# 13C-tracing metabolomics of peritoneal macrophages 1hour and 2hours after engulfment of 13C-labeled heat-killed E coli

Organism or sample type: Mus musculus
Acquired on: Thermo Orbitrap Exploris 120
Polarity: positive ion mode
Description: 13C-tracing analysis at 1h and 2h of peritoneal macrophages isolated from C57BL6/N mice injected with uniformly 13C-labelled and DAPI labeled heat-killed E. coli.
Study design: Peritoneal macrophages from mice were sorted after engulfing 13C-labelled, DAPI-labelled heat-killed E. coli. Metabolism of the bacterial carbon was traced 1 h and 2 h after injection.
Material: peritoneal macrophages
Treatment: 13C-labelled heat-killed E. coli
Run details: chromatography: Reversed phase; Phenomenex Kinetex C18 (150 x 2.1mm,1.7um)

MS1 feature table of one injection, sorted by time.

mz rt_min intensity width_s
403.743 3.76 2.1e5 4
185.023 3.76 1.9e5 2
108.023 3.77 9.0e5 5
433.735 3.77 6.9e5 3
181.996 3.77 4.6e5 2
330.675 3.77 4.3e5 4
311.162 3.77 4.0e5 3
203.022 3.77 3.7e5 4
96.515 3.77 3.4e5 4
119.515 3.77 2.9e5 2
261.465 3.77 2.8e5 3
285.893 3.77 2.8e5 5
193.006 3.77 2.6e5 2
175.480 3.77 2.5e5 3
306.892 3.77 2.3e5 5
89.011 3.77 2.2e5 4
352.291 3.77 1.9e5 4
189.489 3.77 1.6e5 2
172.991 3.77 1.5e5 3
139.963 3.77 7.5e5 11
399.763 3.77 6.2e5 3
131.035 3.77 5.6e5 2
172.006 3.77 4.7e5 21
434.306 3.77 4.5e5 3
166.991 3.77 4.0e5 2
191.001 3.77 2.8e5 3
313.929 3.77 2.8e5 5
428.269 3.77 2.7e5 3
161.494 3.77 2.6e5 2
129.536 3.77 2.6e5 8
166.983 3.77 2.5e5 5
129.525 3.77 2.5e5 3
445.735 3.77 2.4e5 2
161.995 3.77 1.8e5 4
224.012 3.78 6.1e5 4
105.016 3.78 5.8e5 4
149.988 3.78 5.5e5 5
196.017 3.78 5.3e5 10
131.023 3.78 4.7e5 2
196.994 3.78 3.2e5 5
97.969 3.78 3.0e5 3
117.024 3.78 2.9e5 3
166.954 3.78 2.8e5 4
98.016 3.78 2.7e5 2
193.504 3.78 2.7e5 2
788.544 3.78 2.7e5 6
183.982 3.78 2.6e5 5
237.020 3.78 1.7e5 4
471.748 3.78 1.4e5 2
202.509 3.78 1.3e5 2
181.978 3.78 1.3e5 2
179.991 3.78 1.3e5 2
84.081 3.78 9.2e5 7
200.996 3.78 5.4e5 29
142.967 3.78 3.9e5 4
168.999 3.78 2.8e5 4
434.237 3.78 2.8e5 4
341.924 3.78 2.2e5 5
417.759 3.78 2.2e5 4
326.920 3.78 1.9e5 11
122.964 3.78 1.9e5 3
115.527 3.78 1.5e5 2
124.978 3.78 1.2e5 2
125.530 3.79 5.9e5 5
137.038 3.79 4.7e5 3
421.735 3.79 2.9e5 3
213.946 3.79 2.4e5 3
127.972 3.79 1.9e5 3
80.037 3.79 1.5e5 1
255.232 3.79 1.4e5 2
109.524 3.79 8.3e5 7
812.545 3.79 4.4e5 6
213.983 3.79 3.9e5 6
142.962 3.79 3.8e5 11
200.000 3.79 3.2e5 4
181.996 3.79 2.9e5 1
117.026 3.79 2.3e5 3
137.987 3.79 2.3e5 10
170.961 3.79 2.2e5 6
96.961 3.79 2.0e5 6
131.930 3.79 4.2e5 10
155.987 3.79 2.4e5 5
155.991 3.80 6.5e5 11
105.520 3.80 2.0e5 8
67.996 3.80 1.5e5 4
149.940 3.80 1.2e5 2
174.953 3.80 1.0e6 9
318.887 3.80 6.0e5 10
346.010 3.80 2.1e5 5
277.860 3.80 1.4e5 3
119.029 3.81 4.5e5 3
98.008 3.81 2.0e5 2
107.020 3.81 2.9e5 8
168.484 3.81 2.9e5 6
286.906 3.81 1.8e5 4
139.041 3.82 2.3e5 5
199.975 3.82 2.2e5 4
241.884 3.82 7.7e5 4
201.976 3.82 4.0e5 2
259.894 3.82 3.0e5 5
